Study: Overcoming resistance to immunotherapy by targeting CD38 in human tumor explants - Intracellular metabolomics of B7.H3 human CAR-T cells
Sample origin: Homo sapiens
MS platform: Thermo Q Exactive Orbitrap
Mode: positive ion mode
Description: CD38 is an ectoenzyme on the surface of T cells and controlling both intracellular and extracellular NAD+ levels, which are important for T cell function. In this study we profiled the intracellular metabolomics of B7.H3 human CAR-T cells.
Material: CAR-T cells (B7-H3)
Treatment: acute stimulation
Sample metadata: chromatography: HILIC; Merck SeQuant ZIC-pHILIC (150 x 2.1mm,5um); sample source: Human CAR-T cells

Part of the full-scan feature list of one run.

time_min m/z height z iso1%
9.60 339.104 1.7e6 1 12
9.60 100.087 1.4e6 - -
9.62 203.114 7.9e5 - -
9.62 325.064 5.0e5 - -
9.62 229.082 3.8e5 - -
9.62 267.098 3.3e5 - -
9.64 303.083 1.4e6 1 12
9.64 180.087 8.7e5 - -
9.64 254.125 5.0e5 - -
9.64 128.954 4.5e5 - -
9.64 202.119 3.8e5 - -
9.65 295.114 1.2e6 1 11
9.65 213.048 8.7e5 - -
9.65 188.056 6.6e5 - -
9.65 305.098 3.1e5 - -
9.67 139.050 1.0e6 - -
9.67 217.082 6.1e5 - -
9.67 144.066 5.7e5 - -
9.67 200.056 5.5e5 - -
9.67 179.049 4.0e5 - -
9.67 115.095 4.0e5 - -
9.67 425.045 3.4e5 - -
9.69 199.144 7.0e5 - -
9.69 269.077 3.7e5 - -
9.71 76.039 1.7e6 - -
9.71 150.076 7.5e5 - -
9.71 79.043 6.7e5 - -
9.71 118.061 6.6e5 - -
9.71 465.170 5.6e5 - -
9.71 384.115 5.5e5 - -
9.71 233.059 4.0e5 - -
9.71 204.098 3.8e5 - -
9.73 315.154 1.1e6 - -
9.73 252.108 9.4e5 - -
9.73 364.124 3.6e5 - -
9.75 333.077 9.6e5 - -
9.75 346.047 4.8e5 - -
9.77 234.077 2.1e6 1 8
9.77 238.045 2.0e6 - -
9.77 198.053 8.8e5 - -
9.77 403.146 7.1e5 - -
9.77 250.051 5.7e5 - -
9.77 260.027 5.6e5 - -
9.79 242.077 1.0e6 - -
9.79 227.103 8.7e5 - -
9.79 212.104 8.4e5 - -
9.79 320.037 4.8e5 - -
9.79 247.140 3.5e5 - -
9.81 148.053 6.0e5 - -
9.81 399.130 5.5e5 - -
9.81 130.055 3.9e5 - -
9.83 148.054 1.4e6 - -
9.83 107.066 7.0e5 - -
9.83 148.012 4.3e5 - -
9.83 148.110 3.6e5 - -
9.85 222.029 1.6e6 - -
9.85 395.162 1.2e6 - -
9.85 149.058 9.4e5 - -
9.85 263.050 9.3e5 - -
9.85 131.034 5.8e5 - -
9.85 421.111 4.5e5 - -
9.85 135.060 3.7e5 - -
9.87 156.042 2.4e6 - -
9.87 257.077 1.7e6 1 13
9.87 192.025 1.3e6 - -
9.87 89.055 9.1e5 - -
9.87 244.129 6.9e5 - -
9.87 366.025 6.1e5 - -
9.87 375.091 5.1e5 - -
9.87 142.123 4.5e5 - -
9.87 399.075 3.9e5 - -
9.87 353.109 3.8e5 - -
9.87 585.198 3.6e5 - -
9.87 202.978 3.6e5 - -
9.87 146.165 3.1e5 - -
9.87 253.166 3.1e5 - -
9.89 185.071 2.5e6 - -
9.89 171.077 2.0e6 - -
9.89 427.107 9.7e5 - -
9.89 329.062 8.7e5 - -
9.89 153.071 8.2e5 - -
9.89 277.140 6.0e5 - -
9.89 232.093 5.5e5 - -
9.89 389.122 3.8e5 - -
9.89 412.114 3.7e5 - -
9.89 318.177 3.3e5 - -
9.89 747.554 3.1e5 - -
9.91 176.103 2.3e6 - -
9.91 184.062 2.2e6 - -
9.91 184.045 6.8e5 - -
9.91 166.027 5.6e5 - -
9.91 284.135 3.1e5 - -
9.92 159.077 2.2e6 - -
9.92 184.087 1.2e6 - -
9.92 142.098 1.2e6 - -
9.92 284.033 7.9e5 - -
9.92 112.087 7.3e5 - -
9.92 337.136 3.9e5 - -
9.94 184.139 1.6e6 - -
9.96 355.012 3.7e5 - -
9.98 167.082 1.0e6 - -
9.98 228.038 8.2e5 - -
9.98 164.056 6.5e5 - -
9.98 560.080 6.0e5 - -
9.98 504.181 4.5e5 - -
9.98 274.116 3.4e5 - -
9.98 285.070 3.4e5 - -
9.98 357.008 3.2e5 - -
10.00 220.082 4.7e5 - -
10.00 307.064 4.2e5 - -
10.00 336.140 3.8e5 - -
10.00 306.130 3.5e5 - -
10.00 482.199 3.5e5 - -
10.00 128.954 3.4e5 - -
10.02 178.009 4.4e5 - -
10.02 297.070 3.2e5 - -
10.02 121.045 3.0e5 - -
10.04 271.104 3.5e5 - -
10.06 124.087 2.3e6 - -
10.06 212.065 1.8e6 - -
10.06 88.039 1.5e6 - -
10.06 190.083 1.3e6 - -
10.06 160.108 1.2e6 - -
10.06 339.130 7.1e5 - -
10.06 116.034 7.0e5 - -
10.06 92.047 6.5e5 - -
10.06 358.123 4.3e5 - -
10.06 74.024 3.2e5 - -
10.08 275.088 1.7e6 - -
10.08 244.093 9.5e5 - -
10.08 140.011 4.5e5 - -
10.08 214.083 3.4e5 - -
10.08 216.985 3.3e5 - -
10.10 173.021 1.7e6 - -
10.10 256.093 1.4e6 1 11
10.10 98.984 1.1e6 - -
10.10 450.020 8.4e5 - -
10.10 130.098 6.3e5 - -
10.10 192.051 4.4e5 - -
10.10 261.072 3.1e5 - -
10.12 357.141 1.0e6 1 17
10.12 169.097 5.3e5 - -
10.12 183.125 5.3e5 - -
10.12 195.003 4.8e5 - -
10.12 229.130 4.4e5 - -
10.12 229.082 3.6e5 - -
10.12 355.146 3.2e5 - -
10.14 301.053 3.4e5 - -
10.14 277.151 3.4e5 - -
10.14 343.075 3.1e5 - -
10.16 144.982 1.8e6 - -
10.16 295.114 9.3e5 - -
10.16 250.093 9.3e5 - -
10.16 293.098 8.9e5 - -
10.16 277.103 5.0e5 - -
10.16 116.082 4.2e5 - -
10.16 176.082 4.1e5 - -
10.16 593.089 3.2e5 - -
10.18 166.064 1.1e6 - -
10.18 310.113 5.5e5 - -
10.18 166.061 4.9e5 - -
10.18 378.071 3.8e5 - -
10.20 511.098 7.6e5 - -
10.20 236.124 5.8e5 - -
10.21 171.124 3.7e5 - -
10.21 314.009 3.2e5 - -
10.21 370.004 3.1e5 - -
10.23 281.098 3.6e5 - -
10.25 302.099 1.8e6 1 17
10.25 292.027 6.6e5 - -
10.25 146.093 5.7e5 - -
10.25 192.068 5.6e5 - -
10.25 112.051 5.3e5 - -
10.25 348.022 4.8e5 - -
10.25 365.106 4.7e5 - -
10.25 272.136 3.6e5 - -
10.27 188.053 1.9e6 - -
10.27 210.035 1.1e6 - -
10.27 167.068 1.1e6 - -
10.27 276.119 9.8e5 1 14
10.27 212.044 7.1e5 - -
10.27 361.103 6.8e5 - -
10.27 383.085 6.7e5 - -
10.27 339.121 6.7e5 1 20
10.27 153.066 3.9e5 - -
10.29 608.090 1.8e6 1 22
10.29 114.066 1.1e6 - -
10.29 199.072 9.8e5 - -
10.29 205.082 9.7e5 - -
10.29 244.049 7.5e5 - -
10.29 204.087 7.4e5 - -
10.29 269.049 6.2e5 - -
10.29 245.113 5.8e5 - -
10.29 132.077 4.5e5 - -
10.29 773.153 3.3e5 - -
10.31 166.077 1.3e6 - -
10.31 138.055 5.2e5 - -
10.31 166.130 5.1e5 - -
10.31 630.072 4.9e5 - -
10.31 274.140 3.0e5 - -
10.33 166.066 1.4e6 - -
10.35 190.119 8.3e5 - -
10.35 198.040 4.4e5 - -
10.35 72.044 3.2e5 - -
10.37 166.083 4.1e5 - -
10.37 219.098 3.1e5 - -
10.39 320.109 1.7e6 1 18
10.41 206.114 5.8e5 - -
10.43 303.083 1.9e6 1 12
10.43 262.104 7.2e5 - -
10.43 386.120 5.5e5 - -
10.43 212.056 4.8e5 - -
10.43 245.077 4.5e5 - -
10.43 156.987 3.7e5 - -
10.43 236.998 3.6e5 - -
10.45 191.067 1.3e6 - -
10.45 257.077 4.8e5 - -
10.45 232.101 4.3e5 - -
10.47 258.061 5.8e5 - -
10.48 329.062 9.0e5 1 16
10.48 137.071 6.8e5 - -
10.48 289.067 5.6e5 - -
10.48 174.998 5.2e5 - -
10.48 278.087 5.0e5 - -
10.48 155.045 4.1e5 - -
10.50 275.088 2.3e6 1 11
10.50 285.072 1.4e6 1 13
10.50 210.061 1.2e6 - -
10.50 192.051 1.0e6 - -
10.50 255.009 8.5e5 - -
10.50 351.044 7.8e5 - -
10.50 292.114 5.0e5 - -
10.50 360.102 4.9e5 - -
10.50 173.056 4.4e5 - -
10.50 272.088 3.0e5 - -
10.54 235.093 4.2e5 - -
10.54 216.098 3.1e5 - -
10.56 263.013 7.1e5 - -
10.56 109.076 5.2e5 - -
10.56 233.027 4.5e5 - -
10.56 296.098 4.4e5 - -
10.58 271.028 1.4e6 - -
10.58 251.041 1.3e6 - -
10.58 248.042 8.0e5 - -
10.60 236.077 3.1e5 - -
10.62 291.083 5.3e5 - -
10.64 142.027 2.0e6 - -
10.64 127.050 1.1e6 - -
10.64 146.981 8.4e5 - -
10.64 228.098 8.1e5 - -
10.64 164.009 6.0e5 - -
10.64 171.040 5.1e5 - -
10.64 173.112 3.6e5 - -
10.68 201.051 5.7e5 - -
10.70 221.077 4.3e5 - -
10.70 248.088 3.4e5 - -
10.70 338.077 3.3e5 - -
10.72 284.136 3.9e5 - -
10.76 146.045 7.7e5 - -
10.76 195.041 3.1e5 - -
10.78 145.061 6.9e5 - -
10.78 161.056 4.9e5 - -
10.78 294.130 3.0e5 - -
10.79 361.086 3.1e5 - -
10.81 142.948 3.0e5 - -
10.83 335.074 6.3e5 - -
10.83 273.072 4.7e5 - -
10.83 230.028 3.3e5 - -
10.83 171.149 3.0e5 - -
10.85 291.130 6.4e5 - -
10.87 339.104 2.2e6 1 10
10.89 369.055 1.8e6 1 14
10.89 203.053 4.4e5 - -
10.89 385.028 3.0e5 - -
10.91 567.971 3.6e5 - -
10.91 212.104 3.4e5 - -
10.93 529.988 1.2e6 - -
10.93 166.098 5.9e5 - -
10.93 319.078 5.1e5 - -
10.93 766.623 4.1e5 - -
10.93 710.037 3.9e5 - -
10.93 143.082 3.7e5 - -
10.93 289.067 3.3e5 - -
10.95 617.949 1.3e6 - -
10.95 571.000 1.3e6 1 25
10.95 618.075 1.2e6 - -
10.95 618.200 1.0e6 - -
10.95 706.084 7.6e5 - -
10.95 706.370 6.2e5 - -
10.95 205.155 3.4e5 - -
10.95 601.954 3.4e5 - -
10.97 529.972 2.0e6 1 26
10.97 617.824 9.3e5 2 68
10.97 705.941 5.9e5 - -
10.97 560.926 5.3e5 - -
10.97 324.059 4.4e5 - -
10.99 318.094 1.4e6 1 11
10.99 447.069 9.4e5 - -
10.99 447.137 3.4e5 - -
11.01 706.227 7.5e5 - -
11.01 617.698 5.1e5 - -
11.01 618.450 3.6e5 - -
11.01 766.778 3.4e5 - -
11.03 706.513 4.2e5 - -
11.05 441.146 4.0e5 - -
11.07 202.119 4.7e5 - -
11.11 340.088 2.3e6 - -
11.11 261.072 1.9e6 1 9
11.11 348.070 1.2e6 - -
11.11 346.088 8.1e5 1 13
11.11 288.083 6.5e5 - -
11.11 337.088 6.4e5 - -
11.11 319.162 4.0e5 - -
11.12 229.046 1.0e6 1 10
11.12 228.051 3.7e5 - -
11.14 231.061 1.0e6 - -
11.16 274.056 1.7e6 1 12
11.16 314.108 9.9e5 1 12
11.16 584.090 7.2e5 - -
11.16 130.098 5.2e5 - -
11.18 405.010 1.2e6 1 10
11.18 364.099 7.7e5 - -
11.18 482.998 5.9e5 - -
11.18 422.037 5.3e5 - -
11.18 589.046 4.1e5 - -
11.20 712.008 3.8e5 - -
11.22 210.061 2.6e6 1 6
11.22 239.139 2.2e6 1 14
11.22 206.114 1.5e6 1 8
11.22 481.125 1.3e6 1 18
11.22 181.009 1.2e6 - -
11.22 231.011 8.6e5 - -
11.22 291.083 8.2e5 1 12
11.24 252.993 1.8e6 1 7
11.24 365.083 1.8e6 1 10
11.24 362.070 6.6e5 - -
11.24 321.093 5.7e5 - -
11.24 711.937 3.7e5 - -
11.24 484.129 3.5e5 - -
11.26 317.062 7.5e5 - -
11.26 369.101 7.4e5 - -
11.26 366.097 7.2e5 1 16
11.26 175.144 6.0e5 - -
11.26 387.065 5.1e5 - -
11.26 241.155 3.2e5 - -
11.28 112.087 1.0e6 - -
11.28 291.130 5.2e5 - -
11.30 292.114 5.5e5 - -
11.36 335.073 7.4e5 1 16
11.36 233.125 4.8e5 - -
11.38 766.700 3.8e5 - -
11.40 258.061 1.4e6 1 11
11.40 123.056 7.8e5 - -
11.40 266.161 3.2e5 - -
11.40 305.098 3.1e5 - -
11.42 438.119 3.7e5 - -
11.42 280.043 3.1e5 - -
11.44 247.056 1.1e6 - -
11.44 434.107 8.4e5 1 11
11.44 431.103 8.2e5 - -
11.44 427.096 6.0e5 1 15
11.45 269.038 3.2e5 - -
11.47 242.642 1.6e6 2 28
11.49 621.946 3.4e5 - -
11.51 277.103 7.0e5 - -
11.51 276.119 5.0e5 - -
11.53 273.072 3.9e5 - -
11.57 408.108 4.5e5 1 17
11.57 411.112 4.5e5 - -
11.61 313.065 8.2e5 - -
11.61 291.083 5.3e5 - -
11.61 336.141 3.0e5 - -
11.63 709.649 1.2e6 1 40
11.63 290.146 5.8e5 - -
11.63 304.162 3.7e5 - -
11.65 621.320 1.9e6 - -
11.65 710.365 1.7e6 - -
11.65 621.570 1.5e6 - -
11.65 346.088 1.2e6 1 11
11.65 827.757 5.7e5 1 71
11.65 337.136 4.5e5 - -
11.67 145.061 2.3e6 1 6
11.67 621.445 1.9e6 - -
11.67 828.091 1.7e6 3 80
11.67 828.258 1.7e6 1 6
11.67 621.194 1.4e6 2 60
11.67 621.821 6.1e5 - -
11.67 621.069 5.9e5 1 38
11.69 212.091 3.3e5 - -
11.75 293.102 1.7e6 1 10
11.75 827.924 1.5e6 - -
11.75 229.046 9.9e5 1 10
11.75 828.592 8.2e5 - -
11.75 251.028 5.3e5 - -
11.75 712.221 4.8e5 1 27
11.75 128.954 4.4e5 - -
11.77 710.508 1.1e6 - -
11.77 311.113 3.7e5 - -
11.85 309.166 9.3e5 - -
11.85 386.081 9.2e5 1 13
